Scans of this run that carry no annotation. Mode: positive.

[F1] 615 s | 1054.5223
723.5002=72
780.5539=75
782.3994=52
782.5704=1000
783.5746=517
784.5223=57
784.5725=101
850.5574=199
851.5626=153
918.5255=85

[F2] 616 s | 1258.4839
723.5078=102
773.5372=57
780.5557=112
782.5673=1000
783.5769=494
784.5921=144
832.5939=114
833.6025=124
850.5469=271
851.5382=133

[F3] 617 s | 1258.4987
723.5103=92
774.4880=83
780.5596=97
782.5678=1000
783.5734=345
784.5831=101
832.5729=108
833.5984=117
850.5538=206
851.5775=89

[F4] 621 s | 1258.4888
723.4943=316
782.5583=1000
783.5760=681
784.5704=219
832.5845=395
833.5917=182
850.4952=172
850.5502=342
851.5543=126
852.5787=148

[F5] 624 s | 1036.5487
146.9802=363
649.5197=269
723.4847=240
724.4794=184
773.5056=287
774.4746=160
774.5098=158
782.5610=475
832.5776=1000
833.5828=525

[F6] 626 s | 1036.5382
146.9801=288
226.9402=172
649.5036=208
723.4807=209
773.5109=336
774.4965=166
782.5629=453
783.5414=180
832.5878=1000
833.5748=522

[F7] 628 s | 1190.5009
184.0749=113
599.4954=122
723.4891=238
724.4943=109
782.5698=1000
783.5740=548
784.5911=120
832.5746=228
850.5488=173
851.5755=110

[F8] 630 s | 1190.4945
146.9788=141
723.4862=201
773.4903=103
780.5549=112
782.5640=1000
783.5682=375
784.5786=190
832.5752=190
833.5833=200
850.5721=142

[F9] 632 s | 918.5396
146.9814=642
577.5002=106
599.5035=358
600.4946=138
723.4893=551
724.4968=206
782.4349=100
782.5679=1000
783.5721=564
784.5743=148

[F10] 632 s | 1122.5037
226.9519=68
723.4875=149
724.4996=71
782.5658=1000
783.4575=68
783.5704=474
784.5754=154
832.5875=80
850.5579=173
851.5494=110

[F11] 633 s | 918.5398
146.9828=455
577.5170=202
599.5005=364
600.5012=148
723.4873=385
724.4631=191
724.5016=134
782.5622=1000
783.5745=434
784.5637=149

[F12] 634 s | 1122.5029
146.9826=158
723.4873=171
782.4676=167
782.5621=1000
783.5675=617
784.5463=115
784.5713=128
806.5507=77
832.5718=139
850.5529=145

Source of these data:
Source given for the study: animalia
Instrument: maXis
Preparation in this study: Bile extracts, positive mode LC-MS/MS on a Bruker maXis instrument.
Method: positive mode LC-MS/MS, maXis
Material: bile
Project: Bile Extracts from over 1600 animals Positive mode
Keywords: Bile Acids, Animals, Bile Salts
MassIVE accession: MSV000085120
